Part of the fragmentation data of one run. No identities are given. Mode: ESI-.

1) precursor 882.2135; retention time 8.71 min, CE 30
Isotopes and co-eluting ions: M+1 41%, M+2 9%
91.0210;100
92.0206;32
105.1343;18
149.0086;28
165.0401;76
166.0403;20
182.0503;19
182.9710;23
221.8587;20
223.0279;96
224.0280;46
225.0248;69
300.6957;24
380.8829;22
380.9099;29
394.6884;22

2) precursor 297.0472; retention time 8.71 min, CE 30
53.9899;4
58.9027;4
65.9032;4
76.0014;5
79.0020;4
118.8629;4
149.0086;16
179.8036;4
233.7504;5
264.9847;14
280.7181;4
281.0156;33
297.0473;100

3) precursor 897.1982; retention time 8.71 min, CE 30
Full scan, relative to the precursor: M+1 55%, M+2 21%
110.0293;77
125.8747;75
162.1413;79
256.2554;88
362.7738;81
513.5706;94
621.4952;93
734.6979;85
802.0173;100

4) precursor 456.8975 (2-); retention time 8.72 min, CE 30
70.2289;31
95.9157;29
99.5040;34
141.1916;26
145.1828;30
194.5141;32
214.7528;100
337.9019;29
380.9348;31
485.6797;32
487.2493;30

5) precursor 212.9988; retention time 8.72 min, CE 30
112.9843;18
118.9231;43
128.0091;100
168.9887;66

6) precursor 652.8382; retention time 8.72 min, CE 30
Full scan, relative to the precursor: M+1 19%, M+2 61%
71.1021;51
87.9278;46
100.9324;84
115.9197;100
158.9744;87
162.0258;41
218.2069;42
221.9223;42
370.1231;43
412.0857;59
477.0565;49
523.1377;46
611.7597;44
635.0412;51

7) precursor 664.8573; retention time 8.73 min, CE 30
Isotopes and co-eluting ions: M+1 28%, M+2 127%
64.0845;67
84.8700;90
100.9324;100
115.9195;88
117.9841;65
147.1165;58
158.9749;96
219.2607;71
229.1881;66
310.1071;74
576.0993;71

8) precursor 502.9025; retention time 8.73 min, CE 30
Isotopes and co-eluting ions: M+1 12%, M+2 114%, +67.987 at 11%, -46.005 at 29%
55.0541;12
60.0717;12
212.1119;100
255.8492;13
288.3618;13
395.1309;15
464.4192;13

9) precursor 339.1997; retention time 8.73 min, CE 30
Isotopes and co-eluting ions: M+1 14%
64.9549;3
212.0723;3
212.0953;5
250.9326;4
335.0966;4
339.1999;100

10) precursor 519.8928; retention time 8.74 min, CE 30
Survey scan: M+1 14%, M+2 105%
61.9872;100
162.0439;23
357.3284;22
365.1329;20

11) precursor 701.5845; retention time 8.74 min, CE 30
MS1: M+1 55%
52.9790;31
57.3401;31
58.5473;34
59.6814;33
68.9449;35
85.3855;36
87.4205;32
87.4848;31
88.5188;35
94.7685;36
105.4215;32
111.7681;33
136.4037;38
190.5873;36
214.5326;100
214.5440;70
302.5945;71
574.5440;35

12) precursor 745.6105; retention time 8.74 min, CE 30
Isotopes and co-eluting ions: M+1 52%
73.9451;7
210.8791;100
463.1700;8
542.6690;9
542.9334;8

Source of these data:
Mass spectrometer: Thermo Q Exactive HF-X Orbitrap
Method: reversed phase C30, polarity switching
Run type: pooled QC
Run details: sample source: Plasma VLDL Fraction; material: Blood (plasma); sec fraction: QC Pool; chromatography: Reversed phase; Thermo Accucore C30 (150 x 2.1 mm, 2.6 µm)
Project: Lipidomics characterization from plasma VLDL fractions isolated from human PNPLA3 wild type and human PNPLA3(I148M) knock in mice.
